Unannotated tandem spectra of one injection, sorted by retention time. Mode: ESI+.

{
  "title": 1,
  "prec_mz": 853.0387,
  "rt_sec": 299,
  "msms": [[398.1578,23],[399.1443,15],[706.4406,100],[706.6410,13],[707.4314,67],[707.6154,4],[708.4131,21]]
}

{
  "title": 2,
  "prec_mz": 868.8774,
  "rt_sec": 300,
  "msms": [[364.2389,5],[368.2138,9],[393.0521,9],[398.1673,100],[399.1435,16],[399.3462,7],[437.9593,14],[499.1465,9],[510.1779,8],[562.1228,12],[578.0541,15],[662.2092,15],[688.3645,7],[706.3942,87],[706.6071,7],[707.3204,71],[707.7100,25],[722.3925,80],[723.3717,93],[725.7721,58],[762.4915,28],[832.1779,9],[850.4576,24],[850.9293,11],[851.5496,36]]
}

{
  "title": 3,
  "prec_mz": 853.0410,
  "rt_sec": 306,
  "msms": [[380.1079,7],[398.1529,25],[399.1763,11],[400.1708,5],[706.4074,100],[707.4135,74],[708.4216,33]]
}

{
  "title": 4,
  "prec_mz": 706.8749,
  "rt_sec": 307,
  "msms": [[351.0218,5],[398.1516,24],[399.1197,7],[560.2428,100],[561.0469,8],[561.3158,33],[562.1472,6],[562.3889,4],[563.1780,7],[645.2401,4],[647.6191,6],[660.3685,5],[669.0540,4],[688.3040,5]]
}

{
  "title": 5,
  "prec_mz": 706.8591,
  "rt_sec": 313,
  "msms": [[380.0355,10],[397.1475,14],[398.1674,51],[398.2467,8],[399.2879,31],[421.9595,12],[428.0847,11],[442.7726,10],[446.8968,22],[526.9288,14],[535.5864,23],[555.6783,18],[560.2327,100],[560.8816,16],[561.3432,25],[565.2323,10],[579.1151,12],[615.1153,19],[616.0223,22],[617.0234,10],[628.0224,8],[641.3039,21],[642.0178,22],[643.0361,78],[656.9681,14],[667.4907,8],[673.0524,13],[690.0839,12]]
}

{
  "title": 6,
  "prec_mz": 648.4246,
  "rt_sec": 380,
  "msms": [[304.6916,5],[331.7927,7],[333.7759,12],[334.8350,21],[335.7292,4],[361.7980,7],[364.8067,16],[391.7916,100],[392.8013,27],[488.7362,7],[519.9368,6],[617.1088,4]]
}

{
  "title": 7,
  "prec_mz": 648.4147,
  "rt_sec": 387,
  "msms": [[279.9594,54],[323.9252,8],[332.8967,28],[334.7403,47],[350.9429,79],[362.9235,7],[374.9279,16],[381.2166,29],[391.6575,19],[416.1770,15],[421.0537,100],[447.8928,6],[474.3022,12],[489.0597,58],[507.1158,24],[536.8984,12],[551.1152,29],[561.2721,18],[572.0525,21],[574.3030,44],[606.2098,37],[612.3654,32],[619.3015,33],[626.9608,80],[628.6827,30],[629.2126,21],[631.1807,45],[646.5220,34]]
}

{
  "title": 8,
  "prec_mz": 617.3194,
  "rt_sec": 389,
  "msms": [[268.1421,5],[303.0533,19],[333.8967,56],[408.1157,27],[430.0528,22],[459.2097,38],[484.8657,21],[550.2080,14],[559.0790,6],[594.3353,27],[599.2723,30],[600.1805,100],[600.4038,35]]
}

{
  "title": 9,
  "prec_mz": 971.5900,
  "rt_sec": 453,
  "msms": [[476.0403,14],[477.0493,10],[479.0469,12],[481.1277,18],[495.0402,12],[497.1319,23],[499.0933,11],[511.1215,43],[512.1285,18],[513.1740,39],[898.4888,12],[899.4829,39],[900.4811,17],[905.5463,10],[915.4910,16],[916.5139,16],[917.4725,47],[918.5131,17],[922.4201,12],[933.4789,31],[934.4611,45],[935.5007,72],[936.5335,28],[950.5784,12],[951.4880,42],[951.8143,11],[952.5316,97],[953.4399,100]]
}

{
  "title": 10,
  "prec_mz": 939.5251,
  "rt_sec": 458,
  "msms": [[463.0825,5],[479.1176,24],[480.0460,13],[481.0729,100],[482.0681,21],[499.1130,6],[902.3751,9],[903.2223,6],[920.4123,7],[921.4337,14]]
}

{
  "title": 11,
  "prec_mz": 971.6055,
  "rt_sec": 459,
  "msms": [[480.0052,40],[482.0757,21],[495.0464,48],[496.0602,22],[497.1091,100],[498.0115,16],[499.1016,73],[499.7169,16],[500.0923,27],[511.0603,18],[512.1908,34],[513.1451,32],[886.4576,22],[898.5312,17],[904.5123,23],[922.4859,26],[924.6185,17],[934.3737,21],[935.5737,36],[936.4016,17],[940.4234,20],[941.4117,38],[952.5444,51],[952.8448,23],[953.5472,89],[953.6974,18],[954.3546,36],[954.5857,49]]
}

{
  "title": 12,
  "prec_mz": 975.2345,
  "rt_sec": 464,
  "msms": [[497.1031,22],[498.1467,6],[499.1201,100],[500.1558,12],[925.4699,4],[943.5536,9],[944.5408,5],[945.5204,8],[955.3929,7],[956.4594,10],[957.4814,5],[958.5278,6]]
}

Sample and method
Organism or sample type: Fungi
Instrument: amaZon X
Preparation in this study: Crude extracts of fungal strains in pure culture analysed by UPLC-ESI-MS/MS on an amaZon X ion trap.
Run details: setting: root endosphere isolate; material: crude extract of pure fungal culture; method: UPLC-ESI-MS/MS, amaZon X
Dataset: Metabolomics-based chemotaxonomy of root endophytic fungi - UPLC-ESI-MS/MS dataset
